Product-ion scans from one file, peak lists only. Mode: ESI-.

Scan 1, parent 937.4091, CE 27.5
  Ion m/z INTENSITY
  80.9651     0.242
  99.9258     0.167
 100.9336     0.121
 115.9207     0.232
 116.9285     0.565
 122.9753     0.033
 142.9441     0.035
 150.9707     0.030
 164.8955     0.089
 168.9598     0.035
 225.0076     0.045
 277.2180     0.095
 287.9041     0.041
 837.4322     0.032
 901.3889     0.101
 919.3944     0.118
 937.4088     1.000

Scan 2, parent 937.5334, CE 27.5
  Ion m/z INTENSITY
  78.9245     0.052
 210.9633     0.066
 279.2331     0.105
 389.8268     0.081
 431.2243     0.098
 445.2383     0.076
 472.2254     0.425
 487.2529     0.516
 502.2024     0.359
 513.2291     0.081
 530.2344     0.072
 531.2390     0.508
 563.2681     0.107
 575.2288     0.576
 596.0975     0.068
 607.2566     1.000
 828.0608     0.071

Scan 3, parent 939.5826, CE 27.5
  Ion m/z INTENSITY
 110.9852     0.042
 167.0114     0.106
 255.2332     1.000
 423.2523     0.559

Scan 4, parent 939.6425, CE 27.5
  Ion m/z INTENSITY
 225.1612     0.013
 338.2453     0.007
 872.1967     0.005
 903.6681     0.008
 939.6429     1.000

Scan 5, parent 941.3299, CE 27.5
  Ion m/z INTENSITY
 249.1348     0.043
 294.0901     0.078
 297.0769     0.080
 308.1042     0.047
 309.0771     0.282
 309.1136     0.250
 312.1007     0.405
 323.0923     0.076
 324.1006     0.497
 327.1240     1.000
 339.1239     0.712
 357.1345     0.094
 381.1342     0.063

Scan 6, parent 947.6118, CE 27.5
  Ion m/z INTENSITY
  78.9589     0.045
 196.0383     0.096
 255.2332     1.000
 452.2789     0.585

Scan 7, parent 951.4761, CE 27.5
  Ion m/z INTENSITY
 277.2173     0.559
 600.2232     0.095
 951.4766     1.000

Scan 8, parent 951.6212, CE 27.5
  Ion m/z INTENSITY
  71.0137     0.043
 113.0244     0.046
 277.2173     1.000
 291.2328     0.062
 613.3757     0.081
 631.3862     0.078
 891.6022     0.198

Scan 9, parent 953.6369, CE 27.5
  Ion m/z INTENSITY
 277.2174     1.000
 291.2328     0.046
 319.2291     0.046
 633.4014     0.064
 893.6154     0.220

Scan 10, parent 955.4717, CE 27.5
  Ion m/z INTENSITY
 295.2289     0.083
 469.2263     0.050
 496.1715     0.071
 509.1830     0.040
 512.1683     0.166
 524.2073     0.042
 528.1631     0.048
 536.1701     0.065
 555.1885     0.243
 585.1967     0.057
 659.2369     1.000
 955.4717     0.168

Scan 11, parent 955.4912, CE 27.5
  Ion m/z INTENSITY
  87.0087     1.000

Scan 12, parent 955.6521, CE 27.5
  Ion m/z INTENSITY
 277.2174     1.000
 278.2212     0.420
 279.2243     0.100
 279.2744     0.047
 387.0588     0.044
 725.3352     0.047
 895.6339     0.084
 913.2213     0.044
 955.6393     0.192

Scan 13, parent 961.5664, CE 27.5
  Ion m/z INTENSITY
  78.9590     0.041
 110.9852     0.060
 167.0114     0.123
 279.2331     1.000
 447.2523     0.658

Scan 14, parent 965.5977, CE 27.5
  Ion m/z INTENSITY
 110.9852     0.052
 167.0113     0.101
 281.2487     1.000
 449.2679     0.613

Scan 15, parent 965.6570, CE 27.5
  Ion m/z INTENSITY
 211.1341     0.260
 229.1446     0.209
 329.2337     1.000

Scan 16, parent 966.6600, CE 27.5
  Ion m/z INTENSITY
 112.0628     0.024
 211.7894     0.021
 304.8959     0.022
 339.1972     0.020
 596.3286     0.022
 629.8506     0.024
 737.1945     0.026
 903.6692     0.044
 906.6725     0.046
 966.6631     1.000

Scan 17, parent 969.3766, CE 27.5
  Ion m/z INTENSITY
 165.0192     0.212
 240.0431     0.045
 271.0613     0.255
 283.0250     0.185
 284.0325     0.128
 298.0484     0.380
 299.0563     1.000
 503.1201     0.265
 721.3239     0.553

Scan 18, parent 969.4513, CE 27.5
  Ion m/z INTENSITY
 467.2103     0.063
 495.2062     0.067
 512.1705     0.183
 535.1623     0.045
 539.1938     0.050
 549.1786     0.433
 601.1955     0.052
 642.1992     0.052
 675.2322     1.000
 969.4513     0.167

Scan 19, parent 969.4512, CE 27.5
  Ion m/z INTENSITY
 455.1735     0.071
 473.1840     0.110
 496.1382     0.113
 511.1631     0.061
 512.1343     0.214
 526.1501     0.161
 527.1575     0.102
 599.1917     0.076
 614.2028     1.000
 615.2099     0.143
 645.2223     0.076
 673.2161     0.172
 969.4504     0.191

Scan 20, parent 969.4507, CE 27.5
  Ion m/z INTENSITY
 483.2068     0.046
 510.1520     0.099
 512.1348     0.051
 526.1498     0.365
 569.1679     0.157
 599.1785     0.084
 614.2026     0.135
 673.2166     1.000
 969.4509     0.258

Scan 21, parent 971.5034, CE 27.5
  Ion m/z INTENSITY
  71.0137     0.035
 134.0375     0.099
 160.0165     0.226
 175.0400     0.702
 193.0505     0.212
 883.4966     0.029
 971.4983     1.000

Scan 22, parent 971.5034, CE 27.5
  Ion m/z INTENSITY
  71.0137     0.035
 134.0375     0.099
 160.0165     0.226
 175.0400     0.702
 193.0505     0.212
 883.4966     0.029
 971.4983     1.000

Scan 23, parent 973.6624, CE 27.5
  Ion m/z INTENSITY
 277.2173     1.000
 913.6438     0.135
 973.6623     0.312

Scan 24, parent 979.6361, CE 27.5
  Ion m/z INTENSITY
 171.1025     0.050
 211.1341     0.258
 229.1444     0.206
 329.2336     1.000

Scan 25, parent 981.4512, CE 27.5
  Ion m/z INTENSITY
 139.1127     0.047
 153.1281     0.028
 191.1808     0.058
 247.2066     0.047
 293.2124     0.438
 614.2044     0.036
 981.4501     1.000

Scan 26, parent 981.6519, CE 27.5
  Ion m/z INTENSITY
 171.1030     0.059
 211.1341     0.269
 229.1446     0.227
 329.2337     1.000

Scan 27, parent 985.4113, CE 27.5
  Ion m/z INTENSITY
  71.0138     0.032
  99.9258     0.148
 100.9337     0.111
 115.9207     0.170
 116.9285     0.373
 126.9491     0.030
 141.9367     0.034
 142.9441     0.030
 154.9439     0.029
 167.9518     0.015
 195.9474     0.015
 226.9657     0.061
 277.2172     0.082
 285.0069     0.029
 327.2166     0.031
 361.1484     0.015
 949.3894     0.102
 985.4114     1.000

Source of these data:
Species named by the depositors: Astragalus membranaceus
Acquired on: Q Exactive
Study: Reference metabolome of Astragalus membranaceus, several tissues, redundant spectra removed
